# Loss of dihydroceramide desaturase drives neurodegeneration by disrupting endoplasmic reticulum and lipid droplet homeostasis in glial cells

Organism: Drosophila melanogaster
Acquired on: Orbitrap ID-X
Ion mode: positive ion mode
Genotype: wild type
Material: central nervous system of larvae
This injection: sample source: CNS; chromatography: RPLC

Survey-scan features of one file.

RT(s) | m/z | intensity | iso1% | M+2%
1313 | 738.661 | 2.3e5 | 53 | -
1313 | 743.616 | 6.1e4 | 52 | -
1313 | 808.739 | 5.2e4 | 58 | -
1313 | 766.691 | 1.7e5 | 55 | 15
1317 | 848.770 | 6.3e4 | 65 | -
1318 | 792.707 | 2.9e5 | 54 | 16
1318 | 769.632 | 9.2e4 | 47 | -
1318 | 892.739 | 4.7e4 | 70 | -
1318 | 834.754 | 9.0e4 | 70 | -
1322 | 882.733 | 4.3e4 | 68 | -
1326 | 795.647 | 1.7e5 | 55 | -
1326 | 920.311 | 4.7e4 | 87 | 76
1328 | 860.770 | 1.7e5 | 61 | -
1328 | 874.785 | 1.1e5 | 57 | 21
1329 | 253.239 | 4.8e4 | - | -
1330 | 1007.288 | 2.8e5 | 86 | 73
1330 | 822.666 | 1.4e5 | 35 | -
1330 | 1021.304 | 1.2e5 | 98 | 86
1330 | 857.734 | 4.9e4 | 55 | -
1330 | 900.801 | 1.6e5 | 68 | 22
1331 | 886.785 | 2.4e5 | 62 | 23
1331 | 821.663 | 2.6e5 | - | -
1331 | 837.637 | 5.2e4 | - | -
1333 | 883.749 | 7.4e4 | 55 | 27
1333 | 926.817 | 2.3e5 | 63 | 24
1333 | 863.652 | 6.9e4 | 59 | 27
1337 | 889.668 | 5.0e4 | 65 | 27
1338 | 873.694 | 2.6e5 | 59 | 19
1338 | 909.765 | 4.5e4 | 69 | 25
1338 | 952.832 | 1.6e5 | 68 | 25
1338 | 938.817 | 2.2e5 | 77 | 28
1339 | 802.765 | 4.8e4 | 64 | -
1340 | 889.869 | 4.8e4 | 70 | 27
1343 | 923.789 | 1.3e5 | - | -
1344 | 894.754 | 2.4e5 | 65 | -
1344 | 964.832 | 4.5e4 | 88 | 30
1344 | 922.786 | 1.5e5 | - | -
1344 | 899.710 | 5.5e4 | 69 | -
1346 | 830.723 | 4.4e4 | 63 | -
1346 | 740.676 | 1.4e5 | 52 | -
